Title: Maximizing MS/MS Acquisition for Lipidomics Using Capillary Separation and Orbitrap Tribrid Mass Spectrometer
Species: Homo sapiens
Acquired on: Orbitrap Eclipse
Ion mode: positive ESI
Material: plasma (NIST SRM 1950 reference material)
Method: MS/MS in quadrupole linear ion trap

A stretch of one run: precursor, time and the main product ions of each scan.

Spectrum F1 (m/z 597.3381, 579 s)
M/Z: 84.0740,101.0990,102.0960,123.0360,126.0790,133.0280,137.9920,144.1111,145.0550,159.0010,166.1430,177.1021,182.0600,184.1570,202.0950,216.1091,217.0490,228.1610,242.1481,281.0840,298.3181,309.0970,314.2670,324.0440,339.2081,383.1750,409.4061,416.2480,485.2410,487.4430,499.3481,511.0760,515.2770,550.4020,564.1160,579.2881
intensity: 50,43,145,390,40,55,132,65,67,43,48,44,379,95,159,909,80,101,49,49,108,47,125,52,42,999,50,44,66,46,44,43,72,46,47,65

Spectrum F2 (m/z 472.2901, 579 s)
M/Z: 81.0690,84.0411,85.0150,89.0300,97.1240,99.0580,101.0160,102.1060,103.0601,115.0550,119.1210,123.1090,124.0570,133.0560,145.1650,159.0190,184.0860,185.1430,201.0670,202.1350,203.1170,216.0930,228.2400,234.2291,242.1110,258.1310,284.2340,284.9971,302.1440,332.0230,334.7280,371.1820,372.1030,372.4370,425.2740,426.1711
intensity: 99,89,45,71,48,70,84,627,137,42,55,571,97,130,54,60,162,45,57,123,48,958,63,44,56,999,114,83,106,42,132,177,256,179,83,44

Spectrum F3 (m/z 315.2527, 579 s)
M/Z: 54.9390,57.0150,62.0310,69.0130,71.0520,81.0790,84.0810,85.0451,91.0350,91.9810,95.0021,97.0030,99.0700,101.0151,102.1290,111.1220,121.0950,123.1230,133.1130,139.1351,143.0670,144.9900,148.9930,150.0150,151.0030,185.0831,193.0930,202.1040,203.0901,215.0980,227.0941,241.8740,246.2121,255.1440,265.0400,297.1161
intensity: 244,344,252,222,269,494,174,547,581,236,186,208,192,208,999,237,523,640,775,600,238,384,672,234,234,302,630,353,716,203,315,179,292,206,196,314

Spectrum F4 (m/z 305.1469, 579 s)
M/Z: 56.9771,69.0040,70.9540,81.0590,83.0590,84.0670,85.0170,94.9800,97.1191,101.1090,111.1520,119.0501,120.9700,135.1170,137.1360,143.0170,144.9800,159.0040,160.9170,163.0480,164.0720,165.0120,166.9891,171.0971,173.0901,202.1050,203.1200,227.1690,231.1151,241.0771,245.0260,247.0890,259.1100,263.0950,277.1970,287.1541
intensity: 90,93,54,137,103,121,90,146,86,68,147,106,151,83,90,181,176,54,64,64,999,67,65,75,65,137,112,119,62,74,78,57,160,63,122,276

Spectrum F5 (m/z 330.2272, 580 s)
M/Z: 56.9231,58.0010,68.9900,74.0540,81.0421,84.0670,85.0130,86.0490,88.0570,91.0160,95.0970,98.9710,100.0051,102.1290,115.0850,121.0700,123.1080,149.0390,166.1241,167.9970,188.2230,189.9960,195.1340,202.1650,221.0430,223.1291,227.0711,230.0920,239.0780,241.0331,249.0350,256.0140,267.0880,277.1640,295.1381,312.1440
intensity: 194,137,154,169,283,281,221,362,223,812,133,354,137,203,496,135,999,336,432,201,131,226,178,140,141,355,195,173,178,345,204,169,180,201,243,174

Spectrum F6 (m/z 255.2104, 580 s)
M/Z: 54.9151,57.0031,67.0690,68.9160,71.0420,81.0770,83.0871,84.9440,90.9870,92.9790,95.0741,97.0880,99.0950,105.0630,107.0520,109.1000,121.1001,123.0141,131.0390,133.1151,135.1091,137.1390,138.9510,145.1030,147.1411,149.0630,159.0470,161.0690,173.0671,179.1001,195.1120,199.1131,201.0940,209.1440,213.1251,237.1590
intensity: 376,999,280,529,332,703,711,677,605,361,781,474,496,532,515,745,564,671,296,651,541,307,267,702,537,458,616,745,320,292,549,539,476,413,357,771

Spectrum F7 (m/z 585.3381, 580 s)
M/Z: 81.0240,84.0660,87.1060,96.9130,99.0020,101.1030,102.0870,115.1270,117.1120,123.0590,124.1170,133.1300,159.0950,175.0780,184.0791,202.1171,203.1780,216.1300,217.1510,227.9380,284.2070,284.8830,285.3220,298.2290,324.3230,325.0070,329.1971,371.1731,372.0830,372.4200,385.2801,386.0530,441.2030,452.4310,486.2260,568.4100
intensity: 138,158,350,93,101,72,310,90,137,635,194,85,97,82,204,331,121,999,313,102,79,108,105,94,108,103,75,322,328,459,102,92,72,85,87,88

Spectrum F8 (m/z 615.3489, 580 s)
M/Z: 81.0711,84.0721,100.0430,101.0511,102.1001,114.9591,123.1100,124.0220,138.0751,142.1101,156.1880,157.0330,158.1120,159.0650,184.0890,200.1980,202.1030,216.0370,229.1011,232.0011,246.1460,260.1091,298.0681,301.3081,314.2000,356.9451,371.1501,401.1271,401.4391,415.1051,453.2430,475.4531,481.0320,515.3720,583.3060,597.3100
intensity: 41,89,55,40,359,44,489,126,54,75,57,50,43,77,133,166,124,999,46,114,144,57,55,56,244,50,402,385,278,50,44,60,42,378,44,96

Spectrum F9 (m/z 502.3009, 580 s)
M/Z: 81.0690,83.9350,88.0931,95.1060,96.9770,98.9121,101.0900,102.1170,113.0030,119.0230,124.1300,133.1390,142.9750,144.1690,184.0700,194.9740,200.0300,201.0790,202.1150,210.1151,210.9221,246.1340,256.3210,258.1300,284.1301,298.0061,312.0531,327.2321,334.8021,355.1470,362.1760,402.1501,403.0830,467.0261,472.5551,484.2010
intensity: 75,74,87,48,56,69,128,270,68,77,167,73,61,75,60,56,72,174,117,62,48,708,60,999,53,52,89,89,52,58,89,346,49,56,65,76

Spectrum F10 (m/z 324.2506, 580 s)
M/Z: 56.9460,57.9830,58.9800,67.0540,81.0590,84.0431,95.0620,97.0850,99.0200,101.0370,102.1210,115.0460,121.0280,123.1140,130.9680,143.0831,144.9920,159.0760,184.0090,192.1891,202.0990,250.2500,288.1641,289.1520,306.1991
intensity: 45,32,62,31,177,117,59,41,49,52,70,45,24,123,25,42,211,23,22,20,259,999,24,26,40

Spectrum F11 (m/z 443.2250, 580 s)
M/Z: 69.0120,72.9940,74.0240,81.0191,91.0851,99.0081,102.0840,119.0380,123.1440,124.1231,128.9980,133.0690,135.0461,137.0401,142.9110,147.0701,148.9680,156.0901,162.9990,166.9660,177.0331,181.1140,197.0420,216.1390,217.0741,221.0670,228.1940,229.0950,239.0461,255.2030,281.1390,285.0691,299.0471,343.2200,355.0041,425.2690
intensity: 92,143,140,119,111,95,177,307,406,70,93,867,80,79,86,140,336,115,304,166,84,81,93,143,121,706,86,104,999,129,74,157,247,146,187,85

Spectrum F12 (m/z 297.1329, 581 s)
M/Z: 54.9730,69.0031,70.9901,72.9560,74.9750,80.9960,83.0241,85.0770,90.9741,93.0560,97.0120,99.1021,105.0470,107.0390,109.1080,111.0950,123.0971,133.0020,135.0970,137.0520,151.1251,162.9870,165.0280,210.9971,224.9810,226.0370,227.0421,228.0310,229.0020,237.1320,251.3000,254.1010,261.1111,279.1480,280.9790,283.1020
intensity: 107,96,52,147,44,134,68,79,148,91,55,42,48,50,72,87,106,999,65,43,47,46,59,62,247,127,671,46,144,57,45,111,45,114,61,110

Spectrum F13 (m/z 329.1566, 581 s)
M/Z: 54.9050,56.9480,80.9570,82.9940,84.0601,85.0430,95.1011,97.0780,99.0031,102.1180,107.0800,111.1500,123.1020,135.0780,137.0850,149.0230,159.0930,165.0310,174.9550,176.9890,181.0460,182.9610,187.0070,195.1390,197.0311,202.1080,221.0611,222.0150,226.0651,227.0240,240.0390,254.8151,255.2080,269.0710,283.1041,311.0811
intensity: 47,55,92,52,49,71,101,62,999,61,61,58,305,52,146,49,53,72,116,63,83,119,56,103,161,88,66,96,71,71,139,74,210,57,61,106

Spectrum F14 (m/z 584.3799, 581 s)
M/Z: 80.9920,84.1010,102.0501,109.1020,115.0151,123.1281,124.0520,132.9691,140.1350,158.0950,158.8240,166.1260,176.0060,184.1671,202.0880,216.1730,228.0471,242.0830,255.0810,284.2080,298.2510,302.0750,324.1780,327.1600,331.2170,371.2050,385.2770,397.2150,402.1970,416.1910,467.3600,469.0990,485.3330,538.3430,550.2610,567.2971
intensity: 42,66,161,24,30,452,58,44,30,23,35,38,42,178,343,999,26,30,25,306,76,45,124,24,28,813,120,50,25,41,38,27,128,49,24,51

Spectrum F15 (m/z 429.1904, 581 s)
M/Z: 81.0380,115.0670,119.1141,120.1050,123.1661,133.0831,134.1120,158.9890,176.1161,215.7561,216.1581,242.1160,298.1920,360.0490
intensity: 31,40,82,51,232,122,54,88,43,30,999,34,25,28

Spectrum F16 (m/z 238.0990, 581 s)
M/Z: 56.9930,58.9510,69.9731,71.0331,71.9420,81.0310,86.9900,95.9690,109.1051,110.0811,110.9710,121.9481,124.1580,130.9730,132.1070,136.0131,137.9481,139.0350,143.0660,145.1630,151.0031,164.1150,165.9230,166.9320,167.9230,177.9641,179.9651,181.8651,182.1790,184.1160,192.1351,196.1940,210.0081,220.0310,220.9640,223.0880
intensity: 161,122,138,228,232,72,57,66,118,92,111,267,68,394,100,79,73,668,101,60,101,221,424,999,92,71,104,166,155,120,122,100,108,362,114,86

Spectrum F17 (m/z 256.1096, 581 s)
M/Z: 44.9040,54.9721,56.9400,59.8921,67.0140,69.0110,70.9300,80.9570,82.0840,83.1160,85.1021,88.0830,89.0820,95.0500,105.0470,107.0720,109.0650,111.0750,111.9880,114.0220,114.8950,123.0340,131.1160,133.1140,138.1821,139.0711,145.0410,146.9770,165.9291,166.9900,184.1190,185.9680,196.0990,200.0451,220.0231,238.0960
intensity: 49,51,154,42,48,100,69,108,54,48,44,44,79,63,41,52,88,90,42,90,52,47,56,66,66,94,68,49,127,238,119,41,50,67,44,999

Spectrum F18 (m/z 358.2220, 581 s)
M/Z: 55.0151,56.9600,81.0080,84.0580,85.0841,99.0471,101.0230,102.0981,123.1590,144.0350,158.1500,184.1201,201.0990,218.1250,221.0880,225.0950,239.1320,258.1400,267.2040,269.1421
intensity: 66,46,46,23,28,999,52,277,127,77,24,33,51,155,24,51,27,586,22,152

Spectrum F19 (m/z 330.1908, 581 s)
M/Z: 57.9411,69.0210,72.0681,73.9520,81.0560,84.1020,85.0010,86.0450,88.0140,91.0240,95.1161,98.9591,100.0720,102.0971,109.1080,111.0941,114.9871,123.0851,149.0050,166.1620,168.1701,190.0630,195.1770,202.0910,221.1480,223.0071,227.0610,230.0450,240.1091,241.0300,248.1940,249.1181,256.0520,277.1940,295.1120,312.1610
intensity: 142,137,154,281,268,297,319,401,137,541,165,352,195,249,180,162,783,999,394,509,197,260,159,149,167,304,176,226,130,328,211,222,129,286,207,215

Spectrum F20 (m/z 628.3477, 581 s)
M/Z: 73.0600,81.0230,84.0440,85.1000,89.0541,99.1191,102.1110,119.0770,123.1050,132.9580,169.0461,184.2180,202.0331,215.9920,220.9530,223.0080,224.9861,227.1260,228.0651,238.9171,241.2600,292.9620,298.9960,301.0550,354.1461,385.2360,394.1400,427.1811,471.2080,488.1911,528.2640,528.9910,533.2950,565.4560,568.0170,610.2371
intensity: 27,25,35,25,38,33,49,78,85,82,24,160,24,27,30,49,56,85,57,67,26,25,57,29,26,25,33,253,121,63,999,50,32,25,38,42

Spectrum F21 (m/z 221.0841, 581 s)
M/Z: 54.9090,57.0210,58.9170,66.9901,69.0241,73.0011,74.0141,75.0451,80.9591,83.0570,85.0731,91.0660,92.0900,93.0400,94.9840,97.0770,105.0620,107.0100,111.0810,121.1290,123.0630,135.0940,138.9920,145.0700,148.9480,163.0140,165.1071,167.1860,176.9760,180.9890,187.2310,195.1470,204.9991,208.0440,208.8360,209.1530
intensity: 57,60,24,23,39,247,24,115,35,35,23,249,31,134,56,34,31,34,37,82,49,52,25,38,999,82,38,40,129,67,25,31,110,39,66,35

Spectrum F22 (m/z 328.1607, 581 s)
M/Z: 56.9841,57.9991,62.0130,67.0110,69.0470,72.9871,81.0591,84.0660,85.0390,91.0240,95.0970,98.9621,101.0170,102.1370,123.1080,124.0790,143.1021,145.0070,159.0520,163.0820,171.1021,174.9660,184.1610,188.1610,202.1340,215.1111,216.1810,221.0410,225.0740,227.0830,228.1680,239.0170,243.0400,245.1050,269.2060,328.1581
intensity: 117,67,49,61,81,53,360,244,329,67,74,198,56,376,719,57,347,302,61,102,123,49,110,56,551,100,195,752,310,117,232,999,54,81,57,882

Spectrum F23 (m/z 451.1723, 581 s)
M/Z: 81.0120,84.0451,85.0500,95.0760,101.1121,102.1121,123.0520,124.1250,125.1301,136.0431,137.0310,144.9921,151.0331,177.0911,184.1021,202.0630,203.0880,216.2170,228.0630,234.1390,246.0721,251.0961,258.0940,265.1140,271.0810,284.1660,284.8441,285.3500,324.1301,334.8420,342.8610,365.9530,369.9651,415.1870,432.9481,433.3800
intensity: 438,327,160,214,183,456,999,465,143,193,171,220,131,160,460,867,142,187,211,219,209,154,265,235,187,248,179,142,184,164,144,136,205,301,164,301

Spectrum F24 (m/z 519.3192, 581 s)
M/Z: 80.9790,99.9980,102.0300,103.1361,119.0241,123.1391,132.9020,137.0691,138.0411,143.1020,145.0120,184.1610,202.0871,216.1670,225.1170,278.9841,284.2320,285.2321,298.2490,299.1671,302.2130,324.3120,332.3300,345.2550,383.2640,385.0970,392.6660,414.1660,421.3011,453.2021,460.2141,461.1200,483.2220,483.5450,485.2950,503.2290
intensity: 191,106,999,88,95,371,99,62,139,82,62,159,142,127,83,65,158,62,80,67,75,69,68,102,105,76,76,95,240,222,62,83,249,146,485,242

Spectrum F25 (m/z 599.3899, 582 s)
M/Z: 84.0570,86.0930,102.0551,119.0290,124.1091,133.0400,159.1340,166.0951,184.2080,202.0240,216.1690,242.0300,246.1700,246.9750,284.1340,285.0860,298.3151,298.9740,301.9860,327.1960,335.3770,345.3250,385.2570,411.1630,416.4760,448.9730,459.1100,467.2961,499.2411,499.8361,503.9491,526.7400,549.2950,568.8300,581.2341,581.6670
intensity: 132,67,287,38,48,43,62,79,845,144,999,38,56,41,37,108,762,41,59,29,29,39,716,56,31,31,50,83,255,29,31,36,37,41,48,36

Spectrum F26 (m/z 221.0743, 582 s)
M/Z: 56.9860,57.9450,74.9790,81.0740,91.0971,93.0470,94.9921,105.0580,107.1110,109.1230,119.1131,121.0900,123.0780,133.1340,137.0341,142.8981,145.0401,147.0161,151.0330,161.1390,163.0650,164.0530,165.0280,175.0910,176.9890,179.1330,180.0500,193.1250,203.1001,207.0320
intensity: 69,21,40,32,999,33,72,32,23,23,25,27,36,46,93,22,22,28,25,58,39,103,119,53,28,49,56,39,76,31

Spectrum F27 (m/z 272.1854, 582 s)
M/Z: 56.9901,58.0370,69.0030,79.0421,81.0160,84.0021,95.0701,97.0890,98.9840,100.1180,102.0771,104.1371,107.9770,111.0410,114.9480,121.0010,123.0891,131.9460,138.9850,140.0941,145.0120,153.0221,158.1430,159.0431,159.9830,167.0880,188.1750,190.0710,195.2271,198.0741,200.9620,202.0940,212.1510,214.0030,237.2690,254.1920
intensity: 257,999,126,90,275,152,119,120,97,132,96,161,99,131,283,93,679,119,108,517,182,90,86,111,119,98,89,85,119,182,201,132,178,116,86,688

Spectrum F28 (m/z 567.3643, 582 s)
M/Z: 80.9780,84.1171,95.0121,102.0710,123.0450,132.9710,152.1121,166.1260,169.1441,184.0920,190.9951,202.2010,203.0451,205.9740,216.2000,225.0271,227.0870,234.1380,271.0060,283.1570,284.2191,285.1680,324.0660,328.3190,332.0680,375.7870,387.2070,416.2120,467.3000,471.1540,477.1091,485.1910,507.1850,509.1750,527.3830,549.3070
intensity: 63,209,44,97,411,62,64,149,40,183,39,320,50,44,115,42,45,53,48,49,267,103,63,58,41,42,46,40,62,65,41,999,95,60,45,117

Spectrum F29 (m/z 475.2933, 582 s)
M/Z: 57.9701,80.9910,84.0830,100.0900,102.1281,119.1281,123.0581,124.0370,132.9130,140.1651,143.1160,145.0500,159.0101,184.2130,202.1201,215.0901,216.1150,250.2340,260.2180,261.0800,285.1990,291.1550,322.2650,324.1570,332.8670,346.1090,356.0410,360.1440,384.7360,391.8481,403.9660,409.3300,412.3210,439.4271,456.7580,457.1840
intensity: 160,269,163,177,146,89,968,175,95,145,407,177,198,345,738,379,999,215,111,105,152,97,136,105,105,204,110,219,99,257,340,105,124,602,87,89

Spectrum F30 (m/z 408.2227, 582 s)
M/Z: 54.9740,56.9720,58.9660,71.0760,81.0210,82.9520,84.0610,84.9510,86.1040,97.0990,99.0670,100.9650,102.0290,109.0300,111.0111,113.0351,114.9881,118.9571,123.1260,126.9931,131.0970,141.1040,143.0400,148.9690,183.0240,184.1201,202.0570,210.1640,216.2360,284.2141,285.1300,301.9730,308.2891,327.2100,390.0851,408.2260
intensity: 51,52,62,102,101,48,72,154,53,208,124,106,98,91,96,115,76,47,356,53,54,155,62,55,48,79,147,110,74,51,92,69,50,50,103,999

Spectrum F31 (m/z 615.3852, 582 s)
M/Z: 84.0841,89.0620,97.0460,99.0770,100.0950,101.9900,117.0950,123.0740,124.0780,138.0351,142.0931,157.0821,158.9760,175.0850,184.1601,200.0970,201.1850,202.1650,216.0820,217.1061,232.1651,246.2300,256.8370,258.1350,314.1381,360.0660,372.1650,401.8231,402.2280,416.2451,471.3051,516.2711,516.6780,542.1730,584.2680,598.3221
intensity: 174,231,210,311,209,694,533,768,359,202,176,164,216,523,601,190,284,227,999,321,166,348,181,514,195,426,597,290,364,165,186,878,279,176,164,404

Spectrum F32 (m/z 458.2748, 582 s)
M/Z: 81.0811,100.0261,101.0110,102.0620,109.0291,113.0401,119.0170,123.0810,125.0391,127.0630,133.1480,141.1561,142.0570,143.0720,156.9860,161.9461,179.0331,184.1411,185.0441,197.0140,200.1830,201.0260,202.1111,202.7711,216.1251,218.1700,228.1591,250.2830,258.1150,273.0560,284.0670,345.2431,359.8950,372.0881,387.3590,440.3400
intensity: 90,88,56,142,45,44,134,468,36,67,35,42,43,39,34,67,44,40,34,38,52,65,598,34,83,60,37,54,999,38,70,40,41,42,77,58

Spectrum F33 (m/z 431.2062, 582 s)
M/Z: 68.8860,73.9810,81.0791,83.9550,85.0421,98.9831,100.1170,102.0411,107.0480,108.1020,111.0480,117.0530,118.0580,119.0820,120.0480,123.0510,124.0960,127.0350,129.1140,132.9691,135.1000,135.9951,143.0520,144.8800,151.0920,158.9570,167.0811,184.1210,201.9950,216.1631,217.1480,218.0930,228.0790,397.2880,414.1371,415.0510
intensity: 36,39,60,32,28,59,27,27,61,32,35,68,42,999,230,142,53,23,51,98,366,78,72,25,23,35,31,45,104,99,80,71,34,27,55,30

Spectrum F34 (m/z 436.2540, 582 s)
M/Z: 57.0320,59.0821,68.9330,84.0430,88.0911,94.9920,97.1290,99.0780,100.9711,102.0990,110.9840,113.0721,117.0880,123.0890,133.1361,135.1641,142.0680,143.0670,149.0100,159.0700,168.9801,171.1230,181.1591,191.1421,193.1010,202.0730,209.0910,317.9850,320.1550,334.7590,336.1841,351.1530,377.9971,401.2790,404.1760,418.0681
intensity: 237,175,197,204,161,305,548,773,166,353,190,564,399,999,214,161,268,465,222,180,161,171,163,194,169,721,583,282,173,175,641,198,182,259,176,415

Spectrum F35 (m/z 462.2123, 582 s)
M/Z: 69.0170,73.0311,81.0040,84.0201,91.0631,97.0680,102.1301,115.0370,119.0940,123.1440,129.0530,133.0420,134.0591,135.0890,143.1100,146.9790,149.0190,166.2010,167.0360,184.0510,202.1230,218.0390,223.0710,225.0291,284.0210,297.2141,298.1190,311.0811,315.1461,341.0120,342.8830,358.9660,427.1540,429.1770,445.1210,445.4600
intensity: 31,133,37,89,145,27,33,37,104,106,48,155,36,44,28,64,123,89,140,35,47,25,42,41,25,32,416,37,29,222,55,999,30,355,62,26

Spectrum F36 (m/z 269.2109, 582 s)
M/Z: 54.9101,56.9961,67.0141,69.0670,71.0230,79.0951,81.0220,83.0261,85.0491,94.9980,97.0461,99.0731,109.0430,111.0690,121.0750,125.0601,133.0370,145.1650,159.0511,181.1640,195.0510,197.1600,199.1540,209.0420,211.0640,213.0440,222.9660,227.0510,251.1580
intensity: 290,62,25,42,27,27,58,55,32,49,42,999,56,38,42,25,32,21,24,35,27,20,27,44,22,29,26,27,88

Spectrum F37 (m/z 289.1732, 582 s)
M/Z: 55.0370,56.8970,73.8950,83.0370,84.1190,84.9610,91.1240,95.1131,97.0751,99.0041,109.0951,121.0731,123.0571,133.1100,144.9881,147.0271,147.9921,165.1330,166.1431,173.1240,189.0270,202.2100,203.0801,211.0390,215.0721,224.9931,228.8470,229.2360,243.2120,253.1680,261.0480,271.0930
intensity: 26,24,33,26,34,74,24,33,32,105,29,64,64,51,47,24,999,57,676,22,39,31,52,21,23,22,26,35,47,22,32,81

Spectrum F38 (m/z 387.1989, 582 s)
M/Z: 73.0090,91.1200,99.0980,101.9920,123.0170,143.0020,149.0290,151.0580,166.9850,169.1140,182.9690,195.1010,197.0750,202.1010,221.0921,221.9500,223.0650,225.0520,226.0571,227.0570,228.9670,231.0100,238.8990,239.2361,240.0650,240.9630,255.1180,280.9820,282.9780,297.2100,299.1180,300.9540,312.9760,313.3170,327.0651,369.2280
intensity: 142,246,90,110,313,233,277,151,215,128,243,127,136,102,281,120,503,571,238,999,138,93,154,125,150,483,542,128,100,205,264,310,107,91,103,204

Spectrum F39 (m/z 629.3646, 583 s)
M/Z: 81.0480,84.0520,102.0440,123.1110,133.0200,158.9761,166.1231,184.1040,201.8131,202.1220,216.1400,220.0750,246.2000,260.0121,298.1350,301.9090,324.1640,328.2620,331.0171,342.2190,371.2501,371.9271,382.2160,385.2730,415.1750,427.1100,428.1750,429.2191,453.2770,488.9961,489.4620,494.3990,528.0970,529.3051,582.3450,611.2430
intensity: 94,95,310,485,44,52,50,263,47,258,185,39,198,602,44,51,182,265,85,50,999,36,39,183,63,36,53,161,38,36,53,48,47,378,50,56

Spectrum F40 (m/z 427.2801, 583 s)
M/Z: 56.9891,69.0350,71.0800,81.1131,84.0701,95.0570,97.1011,111.1360,121.0820,123.1411,139.1131,143.0560,149.1160,157.0610,158.9961,167.0600,184.1860,185.1221,202.1040,203.1210,216.1151,250.1150,284.7700,355.8770,391.7380
intensity: 91,22,133,65,35,22,37,26,142,134,296,73,32,29,28,21,57,313,129,999,154,48,138,44,31
